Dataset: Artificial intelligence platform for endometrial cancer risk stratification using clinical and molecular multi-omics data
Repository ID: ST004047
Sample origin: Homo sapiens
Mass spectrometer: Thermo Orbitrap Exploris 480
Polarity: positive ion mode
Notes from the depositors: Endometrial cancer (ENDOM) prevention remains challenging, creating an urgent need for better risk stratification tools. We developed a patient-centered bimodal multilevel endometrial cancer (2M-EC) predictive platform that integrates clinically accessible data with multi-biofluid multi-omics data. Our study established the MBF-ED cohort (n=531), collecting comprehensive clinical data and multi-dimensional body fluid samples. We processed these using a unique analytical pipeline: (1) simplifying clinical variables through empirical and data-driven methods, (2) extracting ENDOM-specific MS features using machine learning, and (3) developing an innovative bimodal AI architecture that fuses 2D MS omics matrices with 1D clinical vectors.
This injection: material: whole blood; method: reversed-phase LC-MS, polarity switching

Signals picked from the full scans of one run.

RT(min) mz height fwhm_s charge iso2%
9.58 634.452 4.8e5 8 - -
9.58 762.597 4.3e5 7 - -
9.59 336.312 4.7e6 3 1 -
9.59 407.388 1.1e6 3 - -
9.59 804.553 1.0e6 9 - -
9.59 497.420 7.5e5 3 - -
9.59 116.102 4.5e5 5 - -
9.61 601.519 2.2e6 20 1 -
9.61 562.423 2.1e6 5 - -
9.61 100.076 7.7e5 55 - -
9.61 771.600 6.8e5 11 - -
9.61 838.559 5.4e5 11 - -
9.62 768.552 4.3e6 5 1 12
9.62 627.534 2.7e6 7 1 -
9.62 645.496 9.8e5 5 - -
9.62 536.407 6.0e5 7 - -
9.62 684.562 5.3e5 5 - -
9.62 568.427 5.2e5 3 - -
9.63 822.564 2.4e6 10 - -
9.63 805.557 5.3e5 9 - -
9.63 293.211 4.5e5 5 - -
9.63 114.091 4.2e5 23 - -
9.64 588.438 8.1e5 5 - -
9.65 575.503 3.4e6 9 1 -
9.65 640.536 6.4e5 3 - -
9.66 823.567 1.4e6 10 - -
9.66 790.562 1.4e6 5 1 -
9.66 773.588 1.3e6 10 - -
9.66 716.558 1.1e6 11 - -
9.66 814.558 7.8e5 8 - -
9.66 481.473 6.6e5 7 - -
9.67 776.559 3.5e6 7 1 -
9.67 836.615 2.5e6 9 1 -
9.67 163.148 5.0e5 7 - -
9.68 583.324 1.5e6 4 - -
9.68 738.543 7.9e5 6 - -
9.68 739.546 6.1e5 5 - -
9.68 372.293 4.9e5 5 - -
9.69 281.248 5.2e6 10 - -
9.69 341.305 4.6e6 11 1 -
9.69 671.512 1.8e6 4 1 -
9.69 253.253 1.7e6 11 1 -
9.69 824.577 9.8e5 15 - -
9.69 781.557 8.5e5 6 - -
9.69 317.269 5.7e5 9 - -
9.69 179.143 5.3e5 11 - -
9.69 91.054 5.3e5 16 - -
9.69 133.101 4.8e5 5 - -
9.69 181.159 4.6e5 7 - -
9.69 121.101 4.6e5 15 - -
9.70 263.237 3.8e6 9 - -
9.70 619.491 3.6e6 10 1 -
9.70 76.039 3.0e6 29 - -
9.70 245.227 1.9e6 9 1 -
9.70 555.472 8.8e5 6 - -
9.70 116.112 5.6e5 17 - -
9.70 614.533 5.5e5 4 - -
9.70 113.107 5.2e5 59 - -
9.71 655.562 3.6e6 9 1 15
9.71 756.553 3.3e6 7 1 -
9.71 546.451 1.0e6 3 - -
9.71 772.547 1.0e6 7 1 -
9.71 510.452 8.4e5 8 - -
9.71 818.598 7.5e5 9 - -
9.71 833.585 4.9e5 9 - -
9.71 526.314 4.7e5 4 - -
9.73 299.258 3.1e6 11 1 -
9.73 282.251 9.5e5 11 - -
9.73 572.467 5.5e5 3 - -
9.74 774.563 4.9e6 7 1 -
9.74 826.595 2.4e6 8 1 -
9.74 635.464 6.6e5 7 - -
9.74 853.613 6.5e5 5 - -
9.74 838.623 5.4e5 7 - -
9.74 175.148 4.6e5 11 - -
9.74 852.557 4.2e5 3 - -
9.75 495.488 6.3e6 3 1 -
9.75 538.423 2.6e6 6 1 -
9.75 264.241 7.1e5 11 - -
9.75 298.310 4.8e5 3 - -
9.75 825.582 4.1e5 9 - -
9.76 346.009 4.4e5 7 - -
9.76 536.468 4.4e5 8 - -
9.76 89.109 4.3e5 18 - -
9.77 852.611 1.1e6 8 - -
9.77 561.522 5.0e5 3 - -
9.77 613.520 4.2e5 7 - -
9.78 590.454 3.4e6 6 1 16
9.78 798.563 2.1e6 5 1 -
9.78 813.681 9.3e5 15 - -
9.78 778.574 7.2e5 7 - -
9.78 636.540 4.8e5 14 - -
9.78 128.143 4.6e5 13 - -
9.79 776.232 1.4e6 3 - -
9.79 780.552 1.3e6 7 - -
9.79 777.232 1.2e6 3 1 -
9.79 82.065 4.6e5 13 - -
9.79 339.289 4.6e5 7 - -
9.79 161.132 4.5e5 11 - -
9.80 561.488 6.4e6 16 1 11
9.80 579.498 6.2e6 9 1 9
9.80 533.456 4.0e6 8 1 -
9.80 157.170 2.4e6 105 - -
9.80 102.123 2.1e6 13 - -
9.80 83.060 2.0e6 86 - -
9.80 551.466 1.5e6 8 1 -
9.80 277.285 1.5e6 5 - -
9.80 651.533 1.3e6 7 1 -
9.80 525.450 1.3e6 3 1 -
9.80 543.477 1.0e6 7 1 -
9.80 597.508 9.2e5 18 - -
9.80 221.154 8.2e5 5 - -
9.80 445.368 7.9e5 5 - -
9.80 221.222 7.8e5 5 - -
9.80 136.062 4.8e5 27 - -
9.80 596.496 4.6e5 4 - -
9.80 114.066 4.3e5 6 - -
9.80 116.102 4.2e5 11 - -
9.81 321.315 3.9e6 3 - -
9.81 705.589 3.3e6 10 1 -
9.81 811.668 2.0e6 14 1 -
9.81 329.243 1.5e6 3 - -
9.81 800.578 1.4e6 14 1 -
9.81 878.569 1.3e6 3 - -
9.81 635.535 1.0e6 13 - -
9.81 303.305 9.9e5 2 - -
9.81 74.059 8.2e5 7 - -
9.81 489.430 7.1e5 5 - -
9.81 615.459 6.3e5 3 - -
9.81 289.285 6.0e5 5 - -
9.81 517.461 5.5e5 11 - -
9.81 345.216 4.7e5 4 - -
9.81 542.465 4.6e5 4 - -
9.81 266.244 4.4e5 5 - -
9.82 752.558 2.6e6 6 1 21
9.82 282.279 6.7e5 5 - -
9.82 611.539 5.7e5 8 - -
9.84 718.538 1.8e6 6 1 -
9.84 894.599 1.6e6 5 1 -
9.84 312.326 1.0e6 5 - -
9.84 598.512 4.5e5 8 - -
9.85 520.508 4.3e6 5 1 6
9.85 828.554 2.4e6 6 1 15
9.85 577.518 1.6e6 6 1 -
9.85 606.449 1.4e6 5 1 -
9.85 264.269 7.8e5 3 - -
9.85 538.519 6.2e5 4 - -
9.86 215.175 9.4e5 62 - -
9.86 417.372 8.9e5 5 - -
9.86 102.136 6.3e5 13 - -
9.86 435.383 5.9e5 5 - -
9.86 187.144 4.8e5 57 - -
9.87 131.118 1.3e6 45 - -
9.87 567.461 9.6e5 7 1 -
9.87 792.587 8.6e5 9 1 -
9.87 200.165 7.9e5 11 - -
9.87 142.123 5.0e5 13 - -
9.88 393.370 6.2e5 5 - -
9.88 802.537 6.1e5 11 - -
9.89 580.433 1.2e6 5 - -
9.89 692.558 9.4e5 6 - -
9.89 82.732 8.1e5 3 - -
9.89 809.586 6.9e5 5 - -
9.89 419.388 6.8e5 9 - -
9.89 814.684 5.9e5 15 - -
9.89 85.735 5.5e5 9 - -
9.90 788.607 6.3e6 19 - -
9.90 796.621 5.4e6 11 1 15
9.90 718.574 4.0e6 8 1 11
9.90 87.401 1.7e6 19 - -
9.90 685.203 1.1e6 5 1 -
9.90 85.623 1.0e6 9 - -
9.90 87.512 8.1e5 19 - -
9.90 717.590 4.8e5 7 - -
9.91 603.534 2.1e6 13 1 -
9.91 251.201 1.3e6 4 - -
9.91 82.733 1.2e6 6 - -
9.91 264.273 1.2e6 6 - -
9.91 684.202 1.1e6 5 - -
9.91 302.269 5.3e5 10 - -
9.91 82.844 5.2e5 8 - -
9.91 343.262 4.4e5 7 - -
9.92 752.521 2.0e6 5 1 -
9.92 275.270 7.1e5 5 - -
9.92 545.492 6.8e5 15 - -
9.92 880.584 6.0e5 4 - -
9.92 850.594 5.8e5 5 - -
9.94 812.615 6.4e6 9 1 -
9.94 372.293 7.6e5 6 - -
9.94 508.545 6.5e5 7 - -
9.94 266.244 4.8e5 17 - -
9.94 690.582 4.5e5 6 - -
9.94 850.668 4.2e5 13 - -
9.95 84.621 1.8e6 9 - -
9.95 427.357 8.1e5 7 - -
9.95 851.672 4.5e5 5 - -
9.95 84.733 4.4e5 9 - -
9.95 94.953 4.3e5 4 - -
9.96 84.510 3.5e6 9 - -
9.96 818.639 1.4e6 9 1 -
9.96 469.367 1.1e6 6 - -
9.96 798.537 9.4e5 4 - -
9.96 610.430 9.0e5 3 - -
9.96 776.577 5.1e5 8 - -
9.97 870.600 2.7e6 5 1 17
9.97 421.401 1.1e6 4 - -
9.97 702.505 4.7e5 5 - -
9.98 877.698 5.0e5 8 - -
9.99 778.575 1.8e6 5 1 -
9.99 822.564 1.6e6 3 1 -
9.99 132.145 1.2e6 62 - -
9.99 403.356 5.8e5 3 - -
9.99 431.388 5.6e5 3 - -
9.99 417.372 5.5e5 3 - -
9.99 81.619 5.3e5 9 - -
9.99 624.447 5.0e5 3 - -
10.00 445.367 4.6e6 3 1 -
10.00 647.512 1.6e6 5 1 -
10.00 851.251 8.9e5 2 - -
10.00 122.096 4.8e5 61 - -
10.00 813.680 4.7e5 9 - -
10.01 392.388 1.8e6 4 - -
10.01 130.123 1.4e6 94 - -
10.01 393.392 9.7e5 3 - -
10.01 838.631 6.0e5 7 - -
10.01 116.112 5.5e5 14 - -
10.02 785.653 5.7e5 23 - -
10.02 88.116 4.8e5 11 - -
10.03 565.566 2.8e6 7 1 -
10.03 824.558 5.7e5 11 - -
10.03 86.505 5.5e5 5 - -
10.03 118.112 4.2e5 15 - -
10.05 728.522 1.2e6 9 1 -
10.05 611.539 1.0e6 6 - -
10.05 89.395 9.1e5 6 - -
10.05 802.595 8.5e5 9 - -
10.05 653.548 4.3e5 9 - -
10.06 93.037 1.7e6 26 - -
10.06 156.138 1.1e6 11 - -
10.06 623.619 7.6e5 8 1 -
10.06 844.653 7.1e5 11 1 -
10.06 888.622 5.7e5 4 - -
10.06 145.097 5.4e5 40 - -
10.06 862.605 4.9e5 5 - -
10.07 132.135 3.5e6 5 - -
10.07 788.523 6.1e5 5 - -
10.07 92.397 6.0e5 5 - -
10.08 407.385 3.6e6 4 1 -
10.08 856.584 2.8e6 11 1 -
10.08 431.352 2.2e6 3 - -
10.08 92.286 1.2e6 5 - -
10.08 86.729 7.9e5 3 - -
10.08 612.543 6.4e5 6 - -
10.08 614.483 6.1e5 30 - -
10.08 392.292 5.4e5 5 - -
10.08 852.550 4.1e5 5 - -
10.09 699.543 1.1e6 6 1 -
10.09 846.600 8.5e5 5 1 -
10.09 361.273 5.0e5 9 - -
10.09 120.129 4.5e5 19 - -
10.10 822.636 1.2e6 9 - -
10.10 766.537 9.8e5 5 1 -
10.10 593.597 9.5e5 6 - -
10.11 118.114 4.9e5 9 - -
10.12 837.546 4.3e5 7 - -
10.13 553.389 2.6e6 3 1 -
10.13 632.527 2.5e6 3 1 -
10.13 569.363 2.4e6 3 1 -
10.13 618.513 1.3e6 4 - -
10.13 345.209 9.7e5 3 - -
10.13 648.521 6.5e5 5 - -
10.14 798.565 2.4e6 5 1 25
10.14 102.123 2.2e6 16 - -
10.14 534.409 7.8e5 3 - -
10.14 945.616 6.5e5 7 - -
10.14 904.590 4.4e5 3 - -
10.16 836.543 1.1e6 7 - -
10.16 651.534 7.5e5 9 - -
10.17 102.133 1.8e6 3 - -
10.17 887.563 7.9e5 5 - -
10.17 576.499 6.9e5 9 - -
10.17 138.089 6.6e5 21 - -
10.17 823.639 6.6e5 15 1 -
10.17 341.305 4.9e5 6 - -
10.18 132.135 3.7e6 7 - -
10.18 813.620 2.4e6 9 - -
10.18 725.558 9.7e5 13 1 -
10.18 882.598 6.1e5 5 - -
10.19 76.039 2.2e6 25 - -
10.19 83.838 6.4e5 4 - -
10.19 89.109 4.9e5 26 - -
10.19 128.143 4.3e5 25 - -
10.20 116.143 2.8e6 62 - -
10.20 628.602 9.9e5 5 - -
10.20 201.160 7.6e5 98 - -
10.20 764.521 7.5e5 3 1 -
10.20 86.840 7.3e5 7 - -
10.20 658.509 5.8e5 19 - -
10.20 819.571 5.2e5 5 - -
10.21 970.718 9.3e5 5 - -
10.22 828.550 1.4e6 7 1 -
10.22 923.684 9.3e5 5 - -
10.22 89.842 6.7e5 4 - -
10.22 952.708 6.0e5 5 - -
10.23 89.619 4.6e6 6 - -
10.23 89.731 2.4e6 5 - -
10.23 864.621 2.1e6 5 1 -
10.23 844.524 1.5e6 6 1 -
10.23 165.091 8.7e5 4 - -
10.23 340.357 5.8e5 3 - -
10.23 629.606 5.6e5 4 - -
10.23 937.700 5.1e5 5 - -
10.23 661.527 4.3e5 5 - -
10.25 134.145 6.4e5 60 - -
10.25 814.573 5.4e5 6 - -
10.25 427.356 5.2e5 3 - -
10.25 307.300 5.2e5 4 - -
10.25 786.647 4.5e5 5 - -
10.27 477.464 1.7e6 5 1 -
10.27 754.574 1.4e6 3 1 -
10.27 772.548 6.9e5 9 - -
10.28 89.116 4.4e6 14 - -
10.28 75.056 3.9e6 7 - -
10.28 452.482 6.0e5 5 - -
10.28 120.127 5.8e5 78 - -
10.29 774.563 3.2e6 5 1 20
10.29 911.682 6.9e5 12 - -
10.29 172.170 5.3e5 50 - -
10.29 339.289 5.1e5 4 - -
10.29 687.543 4.2e5 6 - -
10.30 702.543 6.1e6 5 1 -
10.30 86.729 4.2e6 5 - -
10.30 86.840 2.0e6 4 - -
10.30 838.603 1.7e6 5 1 -
10.30 802.534 1.5e6 4 1 -
10.30 818.511 1.4e6 3 1 -
10.30 897.669 1.2e6 7 1 -
10.30 592.470 1.1e6 5 - -
10.30 742.537 5.6e5 7 - -
10.31 577.519 9.3e5 5 1 -
10.31 561.524 8.4e5 3 - -
10.32 704.520 9.6e5 4 - -
10.32 823.640 5.6e5 4 - -
10.33 858.599 1.9e6 4 1 -
10.33 728.558 1.8e6 9 1 -
10.33 603.535 1.5e6 4 - -
10.33 816.589 1.0e6 4 1 -
10.33 740.522 9.3e5 3 - -
10.33 848.654 6.9e5 7 - -
10.33 394.404 6.0e5 3 - -
10.34 764.521 1.9e6 3 1 -
10.34 84.062 1.6e6 5 - -
10.34 537.535 1.4e6 4 - -
10.34 623.503 8.6e5 3 - -
10.34 84.173 8.0e5 4 - -
10.34 81.171 7.0e5 4 - -
10.34 794.508 6.4e5 3 - -
10.34 102.136 6.1e5 13 - -
10.34 764.561 4.6e5 10 - -
10.34 134.100 4.3e5 48 - -
10.35 820.524 1.8e6 8 - -
10.35 132.144 1.1e6 6 - -
10.35 847.653 7.6e5 5 - -
10.35 638.655 5.4e5 3 - -
10.35 87.175 4.3e5 9 - -
10.36 873.669 1.5e6 9 1 -
10.36 92.510 6.0e5 7 - -
10.38 913.699 4.0e6 5 1 26
10.38 768.553 2.6e6 8 1 -
10.38 104.189 4.1e5 3 - -
10.39 887.683 1.1e6 7 1 -
10.39 949.699 9.3e5 5 1 -
10.40 89.731 3.8e6 9 - -
10.40 828.551 2.9e6 9 - -
10.40 845.528 1.8e6 7 - -
10.40 963.715 1.1e6 5 1 -
10.40 89.842 1.1e6 4 - -
10.40 102.632 5.8e5 4 - -
10.41 864.621 3.3e6 11 1 -
10.41 951.714 1.1e6 5 1 -
10.41 909.668 7.9e5 5 1 -
10.41 201.644 4.1e5 7 - -
10.43 536.165 8.8e5 3 - -
10.44 844.525 3.9e6 8 - -
10.44 102.123 2.4e6 5 - -
10.44 102.123 2.1e6 7 - -
10.44 829.554 1.9e6 8 - -
10.44 522.597 7.1e5 13 - -
10.45 84.062 1.0e6 9 - -
10.45 846.529 8.3e5 9 - -
10.45 143.154 7.1e5 73 - -
10.45 794.510 5.4e5 5 - -
10.46 603.534 4.6e5 7 - -
10.48 675.543 3.9e6 7 1 13
10.48 76.039 1.6e6 16 - -
10.48 757.512 4.1e5 5 - -
10.49 744.590 3.4e6 8 1 -
10.49 185.077 5.1e5 8 - -
10.49 788.607 4.3e5 3 - -
10.50 796.621 2.0e6 8 1 -
